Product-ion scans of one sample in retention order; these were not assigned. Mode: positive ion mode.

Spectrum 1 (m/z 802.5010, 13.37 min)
# S above 33% of base peak
802.501
# W below 8%
232.097 287.144 463.245 523.268 551.303 567.298 669.416 798.554 799.557

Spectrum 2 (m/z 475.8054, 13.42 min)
# S above 33% of base peak
89.061 121.063 165.090 200.101 243.122 409.247 411.211 464.805 467.292 472.759

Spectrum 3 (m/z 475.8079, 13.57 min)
# S above 33% of base peak
127.028 178.905 188.074 221.137 276.150 420.221 457.296 464.812 467.796 475.810

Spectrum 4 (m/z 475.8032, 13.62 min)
# S above 33% of base peak
133.084 233.189 276.159 323.227 408.756 411.231 457.313 464.818 465.336 473.328

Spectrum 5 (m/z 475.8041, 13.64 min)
# S above 33% of base peak
177.113 209.119 210.118 232.132 277.205 326.206 407.907 411.225 459.284 465.313

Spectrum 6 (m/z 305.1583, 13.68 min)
# S above 33% of base peak
305.161
# M 8-33%
303.145
# W below 8%
80.941 89.061 221.040 238.902

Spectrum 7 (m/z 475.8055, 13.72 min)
# S above 33% of base peak
89.061 92.058 113.137 133.091 177.116 289.140 464.814 467.287 467.797 473.818

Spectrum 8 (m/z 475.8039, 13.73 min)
# S above 33% of base peak
89.059 121.068 135.128 177.111 233.191 408.753 411.228 459.283 467.291 467.797

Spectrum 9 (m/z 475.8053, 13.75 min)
# S above 33% of base peak
133.087 397.244 409.248 467.293 467.807 473.332
# M 8-33%
89.061 188.102 420.231 465.312

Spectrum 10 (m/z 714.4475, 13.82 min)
# S above 33% of base peak
714.448
# W below 8%
155.071 199.094 243.121 287.144 391.196 463.255 479.246 641.352 711.501

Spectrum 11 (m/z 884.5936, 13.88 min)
# S above 33% of base peak
713.442 884.596
# M 8-33%
89.059 121.065 133.085 233.188 581.370 714.454 757.476 868.567

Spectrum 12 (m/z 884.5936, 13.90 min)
# S above 33% of base peak
133.086 233.192 713.443 884.600
# M 8-33%
89.059 134.088 150.068 277.221 625.395 714.442

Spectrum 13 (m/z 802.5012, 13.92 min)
# S above 33% of base peak
802.500
# W below 8%
199.095 287.151 311.296 463.256 669.416 689.374 729.423 798.538 799.542

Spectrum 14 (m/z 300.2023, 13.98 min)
# S above 33% of base peak
283.179
# M 8-33%
80.947 89.062 158.192 162.993 184.890 201.101 298.276
# W below 8%
283.259 298.361

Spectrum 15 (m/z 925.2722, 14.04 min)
# S above 33% of base peak
223.066 225.045 285.013 299.063 355.071 359.029 371.103 372.105 445.123 922.010

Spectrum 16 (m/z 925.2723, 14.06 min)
# S above 33% of base peak
285.012 299.065 355.072 359.032 371.103 373.099 429.094 445.124 757.472 922.005

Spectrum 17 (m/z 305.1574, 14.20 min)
# S above 33% of base peak
305.160
# M 8-33%
303.143
# W below 8%
138.905 237.000

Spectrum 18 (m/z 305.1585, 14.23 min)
# S above 33% of base peak
305.159
# M 8-33%
303.145
# W below 8%
258.050

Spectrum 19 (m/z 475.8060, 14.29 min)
# S above 33% of base peak
138.913 254.153 277.221 408.755 411.230 411.735 467.292 475.809
# M 8-33%
407.212 467.791

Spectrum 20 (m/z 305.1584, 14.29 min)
# S above 33% of base peak
305.156
# M 8-33%
303.138

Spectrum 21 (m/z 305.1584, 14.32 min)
# S above 33% of base peak
305.157
# M 8-33%
303.140
# W below 8%
162.990 261.184 286.191

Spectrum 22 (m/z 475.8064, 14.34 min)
# S above 33% of base peak
133.084 254.148 409.249 411.233 459.280 467.281 473.338 475.811
# M 8-33%
165.086 188.106

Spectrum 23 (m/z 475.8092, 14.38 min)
# S above 33% of base peak
89.060 232.137 277.219 407.218 411.230 464.813 467.293 467.792 475.812
# M 8-33%
133.084

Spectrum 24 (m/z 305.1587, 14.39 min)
# S above 33% of base peak
305.161
# M 8-33%
303.146
# W below 8%
191.017 212.234 218.960 269.081

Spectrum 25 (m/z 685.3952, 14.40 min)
# S above 33% of base peak
685.398
# W below 8%
117.094 195.969 233.173 283.273 360.248 389.251 625.396 626.383 683.401

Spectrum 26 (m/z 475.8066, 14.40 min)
# S above 33% of base peak
89.063 113.133 232.135 233.192 254.144 277.217 326.220 353.225 467.289 473.334

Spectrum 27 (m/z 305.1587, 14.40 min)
# S above 33% of base peak
305.158
# W below 8%
203.057 303.077 303.143

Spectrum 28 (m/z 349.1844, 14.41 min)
# S above 33% of base peak
349.186
# M 8-33%
347.171
# W below 8%
90.978 113.124 152.963 170.979 184.888 221.106 237.987 263.110

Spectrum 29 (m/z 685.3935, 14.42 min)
# S above 33% of base peak
685.399
# W below 8%
184.889 225.050 226.952 261.083 537.345 613.438 626.398 683.370 683.413

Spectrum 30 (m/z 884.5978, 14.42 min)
# S above 33% of base peak
89.060 713.450 884.599
# M 8-33%
133.087 135.082 147.081 233.189 277.220 714.447 715.472

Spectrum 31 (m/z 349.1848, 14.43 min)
# S above 33% of base peak
349.186
# W below 8%
140.976 163.097 181.070 212.964 233.141 305.266 334.304 347.116 347.173

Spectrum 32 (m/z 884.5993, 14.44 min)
# S above 33% of base peak
884.596
# M 8-33%
89.058 133.087 233.190 277.215 713.450 867.578
# W below 8%
311.305 375.199 714.454

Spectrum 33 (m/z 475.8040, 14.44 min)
# S above 33% of base peak
89.059 133.086 177.116 244.149 254.142 408.749 411.231 411.725 467.287 473.333

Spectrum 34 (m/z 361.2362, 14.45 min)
# S above 33% of base peak
361.239
# M 8-33%
158.967 226.953
# W below 8%
90.978 108.994 190.867 294.946 359.219

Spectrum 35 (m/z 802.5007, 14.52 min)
# S above 33% of base peak
802.497
# M 8-33%
798.539
# W below 8%
233.193 287.146 419.217 435.215 551.297 567.301 799.548 800.532

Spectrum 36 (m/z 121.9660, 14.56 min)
# S above 33% of base peak
121.966
# W below 8%
121.070 122.090

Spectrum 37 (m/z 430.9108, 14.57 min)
# S above 33% of base peak
226.950
# M 8-33%
90.977 123.071 158.964 188.106 379.236 415.253 416.243 428.229
# W below 8%
420.783

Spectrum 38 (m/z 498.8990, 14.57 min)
# S above 33% of base peak
226.952 362.926 496.321
# M 8-33%
89.060 90.977 121.066 158.961 177.117 294.943 487.323

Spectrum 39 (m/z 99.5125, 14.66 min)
# S above 33% of base peak
88.006 97.012 98.005
# M 8-33%
93.001 96.931

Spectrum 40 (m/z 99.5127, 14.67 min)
# S above 33% of base peak
97.009
# M 8-33%
88.004 98.006
# W below 8%
89.952

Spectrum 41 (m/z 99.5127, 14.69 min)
# S above 33% of base peak
88.006 97.008 98.008
# M 8-33%
78.003 89.005 90.947 92.947 97.029 97.855
# W below 8%
74.939

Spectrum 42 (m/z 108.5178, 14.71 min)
# S above 33% of base peak
77.997 87.004 96.010
# M 8-33%
95.010 95.950 96.898 98.016
# W below 8%
96.108

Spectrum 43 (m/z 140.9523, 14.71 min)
# S above 33% of base peak
140.953
# M 8-33%
74.954 88.934 98.939 115.965 116.979 117.936 117.980 118.950 118.967

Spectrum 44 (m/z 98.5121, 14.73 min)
# S above 33% of base peak
87.004 96.009
# M 8-33%
87.998 95.012 97.008
# W below 8%
86.006 90.948

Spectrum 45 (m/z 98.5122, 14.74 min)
# S above 33% of base peak
87.004 96.008
# M 8-33%
86.003 90.947 97.010
# W below 8%
88.952 90.005

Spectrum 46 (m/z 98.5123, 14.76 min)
# S above 33% of base peak
87.004 96.010
# M 8-33%
86.005 96.969 97.011
# W below 8%
78.000 88.022 95.008 95.032

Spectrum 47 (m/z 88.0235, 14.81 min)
# S above 33% of base peak
75.520 86.006

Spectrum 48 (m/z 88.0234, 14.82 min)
# S above 33% of base peak
86.006

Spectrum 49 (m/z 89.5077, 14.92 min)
# S above 33% of base peak
87.004
# W below 8%
76.998 77.991 85.024 86.009 87.026 87.974

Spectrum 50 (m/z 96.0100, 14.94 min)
# S above 33% of base peak
87.004 96.010
# W below 8%
77.999 78.085 82.998 86.008 87.112 88.005 89.003 90.947

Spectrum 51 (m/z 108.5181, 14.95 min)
# S above 33% of base peak
87.005 96.010
# M 8-33%
99.948
# W below 8%
83.002 86.006 88.004 90.946 95.015 96.109 97.007

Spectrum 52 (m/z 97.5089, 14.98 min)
# S above 33% of base peak
87.005
# M 8-33%
88.004 90.948
# W below 8%
78.000 81.934 83.997 86.004 86.981 94.015 95.011

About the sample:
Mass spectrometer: maXis 4G
Sample: run type: blank
Dataset: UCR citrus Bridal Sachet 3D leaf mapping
